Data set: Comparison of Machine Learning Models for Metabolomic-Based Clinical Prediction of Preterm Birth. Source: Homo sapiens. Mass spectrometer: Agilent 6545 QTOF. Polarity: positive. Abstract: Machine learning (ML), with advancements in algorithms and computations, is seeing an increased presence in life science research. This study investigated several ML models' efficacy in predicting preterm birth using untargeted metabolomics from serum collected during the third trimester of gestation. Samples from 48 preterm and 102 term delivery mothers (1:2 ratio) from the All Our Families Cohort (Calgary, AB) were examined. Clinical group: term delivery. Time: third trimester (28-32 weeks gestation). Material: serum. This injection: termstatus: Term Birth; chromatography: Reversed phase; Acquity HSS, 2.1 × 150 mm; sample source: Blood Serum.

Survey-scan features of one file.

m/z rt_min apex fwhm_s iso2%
921.539 4.98 3.6e2 9 -
826.478 4.98 2.7e2 2 -
705.912 4.99 1.1e3 15 -
976.073 4.99 3.2e2 7 -
209.115 4.99 3.0e2 5 -
165.089 4.99 7.7e2 4 -
677.395 4.99 3.3e2 6 -
341.157 4.99 3.0e2 3 -
887.518 4.99 2.6e2 4 -
817.982 5.00 2.8e2 3 -
768.953 5.00 2.7e2 7 -
288.921 5.00 2.6e2 3 -
110.008 5.00 3.4e2 5 -
636.371 5.00 3.3e2 11 -
863.500 5.00 2.9e2 3 -
179.064 5.01 6.3e2 4 -
712.418 5.01 4.2e2 18 -
196.095 5.01 3.3e2 3 -
691.413 5.01 2.9e2 2 -
915.530 5.01 2.4e2 4 -
221.115 5.01 9.0e2 4 -
175.073 5.01 7.3e2 3 -
976.572 5.01 3.7e2 10 -
311.145 5.02 2.7e2 3 -
109.101 5.03 1.0e3 4 -
105.033 5.03 6.3e2 3 -
769.447 5.03 3.2e2 8 -
991.581 5.03 2.6e2 3 -
362.191 5.03 5.5e2 3 -
171.101 5.03 3.9e2 4 -
131.002 5.03 3.5e2 4 -
372.224 5.03 3.3e2 2 -
285.130 5.03 2.9e2 4 -
237.110 5.03 2.8e2 2 -
219.063 5.04 7.4e2 3 -
767.952 5.04 4.1e2 16 -
762.448 5.04 3.2e2 13 -
235.094 5.04 5.9e2 3 -
873.515 5.04 4.4e2 12 -
361.182 5.04 3.8e2 6 -
955.554 5.04 2.3e2 3 -
153.091 5.05 7.0e2 4 -
239.089 5.05 5.3e2 8 -
114.092 5.05 3.9e2 1 -
880.020 5.05 3.2e2 8 -
929.049 5.05 3.2e2 8 -
257.099 5.05 5.9e2 2 -
215.127 5.05 5.6e2 3 -
858.501 5.05 3.8e2 9 -
188.128 5.05 3.2e2 2 -
894.515 5.05 3.1e2 20 -
873.015 5.06 7.0e2 13 -
253.141 5.06 2.9e2 6 -
814.481 5.06 3.4e2 12 -
247.094 5.07 1.1e3 4 -
287.146 5.07 4.1e2 23 -
134.118 5.07 2.7e2 5 -
928.048 5.08 9.6e2 12 -
219.099 5.08 3.2e2 2 -
386.273 5.08 3.0e2 2 -
69.495 5.08 2.7e2 3 -
872.012 5.08 1.1e3 13 -
534.346 5.08 5.0e2 3 -
823.485 5.08 4.6e2 17 -
539.303 5.09 1.0e3 3 -
983.080 5.09 7.7e2 12 -
249.109 5.09 5.9e2 6 -
927.547 5.09 9.6e2 14 -
100.076 5.09 3.6e2 4 -
145.070 5.10 6.6e2 8 -
150.089 5.10 3.7e2 4 -
223.094 5.10 2.8e2 6 -
928.549 5.11 7.2e2 13 -
984.083 5.11 5.8e2 13 -
934.551 5.11 5.1e2 15 54
171.101 5.11 3.1e2 2 -
125.095 5.11 2.9e2 2 -
879.519 5.12 4.9e2 11 -
768.453 5.12 4.0e2 16 -
969.567 5.12 3.7e2 3 -
335.137 5.12 1.1e3 6 -
189.089 5.12 5.4e2 3 -
700.408 5.12 2.7e2 5 -
737.765 5.12 2.7e2 6 -
207.063 5.13 6.2e2 4 -
267.994 5.14 4.4e2 5 -
984.581 5.14 4.1e2 11 -
483.293 5.14 3.5e2 2 -
941.549 5.14 3.0e2 2 -
300.217 5.15 3.5e2 2 -
100.111 5.15 2.9e2 3 -
232.986 5.15 1.1e3 6 -
879.018 5.15 4.0e2 13 -
811.808 5.15 3.9e2 3 -
737.430 5.15 3.7e2 8 -
594.359 5.15 3.2e2 1 -
848.499 5.16 5.4e2 9 -
935.054 5.16 3.0e2 12 -
990.087 5.16 3.0e2 10 -
239.126 5.16 2.8e2 3 -
774.121 5.16 2.9e2 3 -
110.008 5.16 2.5e2 3 -
109.101 5.17 4.3e2 4 -
251.089 5.17 9.3e2 2 -
269.099 5.17 7.5e2 4 -
313.161 5.18 3.7e2 4 -
69.495 5.18 3.4e2 3 -
905.528 5.18 3.1e2 4 -
811.475 5.19 4.1e2 16 -
272.154 5.19 4.8e2 12 -
774.453 5.19 3.7e2 13 -
583.328 5.19 3.6e2 2 -
406.216 5.19 3.0e2 2 -
211.131 5.19 2.9e2 2 -
293.136 5.20 4.0e2 8 -
990.586 5.20 3.8e2 14 -
885.188 5.20 2.9e2 2 -
135.044 5.21 4.3e2 3 -
240.121 5.21 3.9e2 2 -
848.163 5.21 3.2e2 5 -
164.105 5.21 5.0e2 3 -
848.832 5.21 3.3e2 4 -
997.582 5.21 2.6e2 3 -
317.193 5.22 8.9e2 8 -
212.063 5.22 4.5e2 3 -
405.208 5.22 3.8e2 6 -
167.107 5.22 4.1e2 2 -
110.009 5.22 3.6e2 12 -
885.855 5.22 3.4e2 8 -
267.120 5.23 3.5e2 13 -
281.135 5.23 2.6e2 4 -
943.989 5.24 3.0e2 11 -
253.140 5.24 3.0e2 5 -
205.084 5.24 3.6e2 6 -
194.117 5.24 3.4e2 1 -
922.878 5.25 3.7e2 9 -
134.118 5.25 3.0e2 8 -
106.004 5.25 3.0e2 4 -
996.588 5.25 4.1e2 13 -
207.159 5.26 9.7e2 10 -
217.107 5.26 4.9e2 4 -
88.509 5.26 4.7e2 13 -
959.565 5.26 4.1e2 13 -
123.057 5.26 4.1e2 9 -
316.172 5.26 3.6e2 5 -
275.173 5.26 3.5e2 2 -
709.775 5.26 7.7e2 4 -
720.766 5.26 5.4e2 3 -
698.784 5.26 4.9e2 4 -
283.115 5.27 7.0e2 4 -
717.758 5.27 5.7e2 3 -
299.182 5.27 3.6e2 5 -
243.120 5.27 3.5e2 4 -
222.110 5.27 3.2e2 2 -
295.151 5.28 3.3e2 10 -
239.126 5.28 2.5e2 4 -
996.923 5.28 3.5e2 8 -
297.130 5.29 5.1e2 5 -
186.149 5.29 4.3e2 6 -
291.112 5.30 8.0e2 10 -
329.156 5.30 7.8e2 8 -
386.240 5.30 3.8e2 4 -
321.129 5.30 4.2e2 7 -
144.062 5.30 3.3e2 2 -
106.004 5.31 2.8e2 4 -
231.158 5.31 1.1e3 3 -
343.172 5.31 1.0e3 6 -
206.115 5.31 5.5e2 5 -
261.110 5.32 6.3e2 4 -
237.110 5.32 3.3e2 6 -
479.281 5.33 7.3e2 8 -
88.509 5.33 3.9e2 5 -
223.094 5.34 7.2e2 5 -
245.114 5.34 4.4e2 4 -
67.996 5.34 3.1e2 3 -
220.935 5.34 2.7e2 3 -
231.023 5.35 9.5e2 3 -
265.104 5.35 3.0e2 4 -
325.125 5.36 5.0e2 4 -
90.976 5.37 3.7e2 25 -
449.235 5.37 2.7e2 3 -
163.073 5.38 3.5e2 2 -
100.076 5.38 3.0e2 3 -
153.091 5.38 3.5e2 4 -
293.136 5.38 2.9e2 3 -
218.211 5.40 5.8e2 3 -
285.130 5.40 5.8e2 8 -
134.118 5.40 3.5e2 11 -
106.004 5.40 3.2e2 5 -
69.495 5.40 3.0e2 4 -
215.065 5.41 6.8e2 11 -
197.117 5.41 9.1e2 4 -
223.130 5.41 5.0e2 4 -
272.185 5.41 4.9e2 3 -
289.143 5.41 3.1e2 2 -
209.048 5.41 3.0e2 5 -
207.099 5.42 9.3e2 8 -
179.106 5.42 3.9e2 4 -
311.145 5.42 2.8e2 2 -
125.540 5.42 2.8e2 5 -
